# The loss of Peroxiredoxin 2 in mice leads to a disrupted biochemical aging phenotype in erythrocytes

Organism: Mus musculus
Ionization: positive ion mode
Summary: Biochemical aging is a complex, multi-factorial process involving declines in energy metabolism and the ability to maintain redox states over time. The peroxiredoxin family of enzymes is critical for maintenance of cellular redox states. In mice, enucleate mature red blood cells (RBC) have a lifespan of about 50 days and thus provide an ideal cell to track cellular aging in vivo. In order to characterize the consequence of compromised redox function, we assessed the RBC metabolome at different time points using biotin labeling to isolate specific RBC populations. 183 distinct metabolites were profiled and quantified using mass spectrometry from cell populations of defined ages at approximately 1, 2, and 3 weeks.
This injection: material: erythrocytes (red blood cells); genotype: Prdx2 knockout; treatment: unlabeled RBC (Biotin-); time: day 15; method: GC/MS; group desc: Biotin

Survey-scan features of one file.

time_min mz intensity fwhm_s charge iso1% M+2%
8.30 206.1 7.4e4 2 - - -
8.30 146.6 1.1e5 3 - - -
8.30 191.1 9.2e4 3 - - -
8.30 295.3 7.5e4 2 - - -
8.31 263.3 1.3e5 1 - - -
8.32 86.3 9.1e4 2 - - -
8.33 208.1 1.5e5 6 - - -
8.34 281.1 1.2e5 7 - - -
8.34 68.4 7.0e4 1 - - -
8.34 74.6 8.8e4 2 - - -
8.36 58.2 7.5e4 1 - - -
8.36 149.1 7.9e4 2 - - -
8.39 115.2 2.6e5 2 - - -
8.39 100.1 1.6e5 1 - - -
8.39 205.1 6.8e4 2 - - -
8.39 116.3 6.7e4 2 - - -
8.40 146.3 1.1e5 2 - - -
8.40 329.1 7.5e4 1 - - -
8.40 86.0 7.0e4 1 - - -
8.40 72.3 1.1e5 3 - - -
8.40 143.2 9.9e4 2 - - -
8.41 206.4 6.8e4 3 - - -
8.43 146.2 8.6e4 2 - - -
8.46 191.1 9.9e4 2 - - -
8.46 96.1 7.6e4 2 - - -
8.46 148.2 8.6e4 3 - - -
8.48 209.2 9.8e4 4 - - -
8.48 149.3 6.6e4 1 - - -
8.48 260.2 1.3e5 1 - - -
8.51 281.0 9.6e4 3 - - -
8.51 128.9 9.0e4 2 - - -
8.51 133.1 7.3e4 2 - - -
8.52 74.5 7.4e4 2 - - -
8.53 299.2 1.3e5 2 1 34 24
8.53 116.1 8.9e4 1 - - -
8.53 100.0 6.9e4 1 - - -
8.55 191.1 9.3e4 2 - - -
8.56 148.2 8.7e4 2 - - -
8.56 206.7 2.4e5 2 - - -
8.57 204.1 6.4e4 2 - - -
8.61 191.1 9.4e4 3 - - -
8.61 209.2 7.6e4 3 - - -
8.61 149.2 6.9e4 2 - - -
8.62 148.6 6.7e4 2 - - -
8.63 74.2 1.0e5 2 - - -
8.63 281.1 8.3e4 3 - - -
8.64 145.8 6.3e4 2 - - -
8.65 206.4 1.1e5 2 - - -
8.65 69.0 6.5e4 2 - - -
8.65 146.5 1.0e5 3 - - -
8.66 68.3 7.4e4 2 - - -
8.68 299.1 1.1e5 2 - - -
8.68 209.2 9.8e4 2 - - -
8.68 217.2 7.4e4 1 - - -
8.68 369.1 6.9e4 2 - - -
8.69 281.3 6.6e4 3 - - -
8.70 212.2 1.8e5 1 - - -
8.70 58.1 6.7e4 2 - - -
8.70 149.1 7.6e4 4 - - -
8.70 124.1 6.9e4 1 - - -
8.71 211.1 1.1e5 4 - - -
8.71 56.1 7.7e4 2 - - -
8.72 280.9 8.3e4 2 - - -
8.72 76.1 6.7e4 3 - - -
8.74 211.1 6.5e4 1 - - -
8.74 146.4 1.0e5 2 - - -
8.76 208.1 1.4e5 2 - - -
8.76 355.0 8.1e4 1 1 33 -
8.77 267.1 8.4e4 2 - - -
8.77 72.0 8.2e4 1 - - -
8.77 221.1 6.9e4 2 - - -
8.77 74.2 6.5e4 2 - - -
8.78 148.9 7.2e4 1 - - -
8.80 216.2 7.7e4 2 - - -
8.80 141.5 1.5e5 1 - - -
8.80 102.0 9.1e4 2 - - -
8.81 348.2 1.2e5 1 - - -
8.81 117.0 1.1e5 2 - - -
8.81 100.2 7.8e4 2 - - -
8.81 69.0 1.1e5 3 - - -
8.81 132.7 1.0e5 2 - - -
8.81 146.5 8.7e4 2 - - -
8.82 206.3 8.2e4 5 - - -
8.83 244.4 2.3e5 1 - - -
8.83 348.1 2.5e5 1 1 31 -
8.83 218.3 2.1e5 1 1 22 18
8.83 100.1 2.1e5 1 - - -
8.83 133.1 1.9e5 2 - - -
8.83 146.2 1.6e5 1 - - -
8.83 131.0 1.5e5 1 - - -
8.83 221.2 1.2e5 2 - - -
8.83 158.0 1.1e5 2 1 19 -
8.83 231.2 1.0e5 1 - - -
8.83 157.1 9.6e4 2 - - -
8.83 274.3 7.9e4 2 - - -
8.83 258.3 7.9e4 1 - - -
8.83 214.3 7.5e4 1 - - -
8.83 145.3 7.2e4 2 - - -
8.83 243.0 6.7e4 1 - - -
8.83 112.2 6.7e4 1 - - -
8.83 57.1 6.4e4 2 - - -
8.83 84.1 2.7e5 1 - - -
8.83 56.1 2.1e5 1 - - -
8.83 127.5 1.5e5 2 - - -
8.83 204.2 1.4e5 2 - - -
8.83 59.1 1.3e5 1 - - -
8.83 115.2 1.3e5 1 - - -
8.83 191.1 1.1e5 1 - - -
8.83 140.1 1.0e5 1 - - -
8.83 76.1 9.5e4 3 - - -
8.83 58.1 9.4e4 1 - - -
8.83 320.2 9.1e4 1 - - -
8.83 114.1 9.0e4 1 - - -
8.83 202.2 8.5e4 1 - - -
8.83 55.0 8.4e4 1 - - -
8.83 132.0 8.1e4 1 - - -
8.83 71.2 7.6e4 2 - - -
8.83 117.1 7.3e4 1 - - -
8.83 113.2 6.8e4 2 - - -
8.83 103.0 6.8e4 3 - - -
8.83 363.2 6.7e4 1 - - -
8.84 77.0 1.6e5 2 - - -
8.84 99.7 7.1e4 2 - - -
8.84 267.0 8.9e4 1 - - -
8.84 355.2 8.2e4 2 - - -
8.85 281.1 1.3e5 2 - - -
8.86 86.2 9.4e4 3 - - -
8.87 257.2 8.7e4 1 - - -
8.87 96.2 6.9e4 3 - - -
8.88 216.2 8.5e4 1 - - -
8.88 188.1 1.3e5 1 - - -
8.90 86.2 7.5e4 2 - - -
8.91 218.3 7.8e4 1 - - -
8.91 192.2 7.0e4 2 - - -
8.91 221.1 1.4e5 2 1 18 21
8.92 280.6 8.8e4 2 - - -
8.92 356.2 8.6e4 1 1 27 20
8.92 401.0 8.4e4 1 1 35 27
8.92 193.1 6.4e4 2 - - -
8.92 355.1 9.7e4 1 - - -
8.92 146.2 8.7e4 2 - - -
8.93 76.9 8.4e4 2 - - -
8.97 74.6 8.2e4 3 - - -
8.98 206.6 1.7e5 2 - - -
8.98 72.1 7.9e4 3 - - -
8.98 148.1 7.7e4 7 - - -
8.99 133.1 6.5e4 5 - - -
9.01 69.1 8.4e4 1 - - -
9.03 146.7 2.0e5 1 - - -
9.08 206.2 6.4e4 2 - - -
9.08 117.0 1.2e5 2 - - -
9.08 257.3 1.1e5 1 - - -
9.08 148.1 7.8e4 1 - - -
9.09 450.2 8.0e4 1 - - -
9.10 299.2 2.0e5 1 1 24 12
9.10 209.1 8.1e4 3 - - -
9.10 191.2 6.9e4 5 - - -
9.10 72.4 1.6e5 1 - - -
9.14 206.3 7.1e4 2 - - -
9.15 86.1 1.2e5 1 1 11 17
9.15 281.1 8.4e4 5 - - -
9.16 188.0 9.7e4 2 - - -
9.17 231.2 1.3e5 1 - - -
9.17 116.4 7.7e4 1 - - -
9.17 72.0 6.8e4 2 - - -
9.17 115.9 1.5e5 2 - - -
9.17 208.2 1.0e5 3 - - -
9.17 146.3 7.4e4 6 - - -
9.17 72.3 7.2e4 4 - - -
9.17 133.0 7.0e4 2 - - -
9.17 132.1 6.5e4 1 - - -
9.22 341.2 1.6e5 1 1 24 -
9.23 96.1 8.0e4 2 - - -
9.24 86.2 6.9e4 1 - - -
9.29 86.2 8.2e4 2 - - -
9.30 105.1 2.5e5 1 - - -
9.30 133.0 2.4e5 1 - - -
9.30 78.1 2.0e5 1 - - -
9.30 77.1 1.6e5 3 - - -
9.30 89.5 1.5e5 2 - - -
9.30 79.1 1.2e5 1 - - -
9.30 69.0 1.1e5 1 - - -
9.30 119.2 1.1e5 1 - - -
9.30 56.1 9.4e4 2 - - -
9.30 117.1 8.8e4 1 - - -
9.30 85.1 7.9e4 2 - - -
9.30 70.1 7.2e4 1 - - -
9.30 114.9 7.0e4 2 - - -
9.30 57.1 2.5e5 1 - - -
9.30 71.1 2.3e5 1 - - -
9.30 65.1 2.1e5 1 - - -
9.30 55.2 1.9e5 1 - - -
9.30 104.1 1.6e5 1 - - -
9.30 53.0 7.5e4 1 - - -
9.30 51.1 7.5e4 1 - - -
9.30 89.1 6.8e4 2 - - -
9.31 90.3 2.5e5 2 - - -
9.31 76.3 7.7e4 3 - - -
9.34 208.2 1.2e5 3 - - -
9.35 281.1 1.2e5 2 - - -
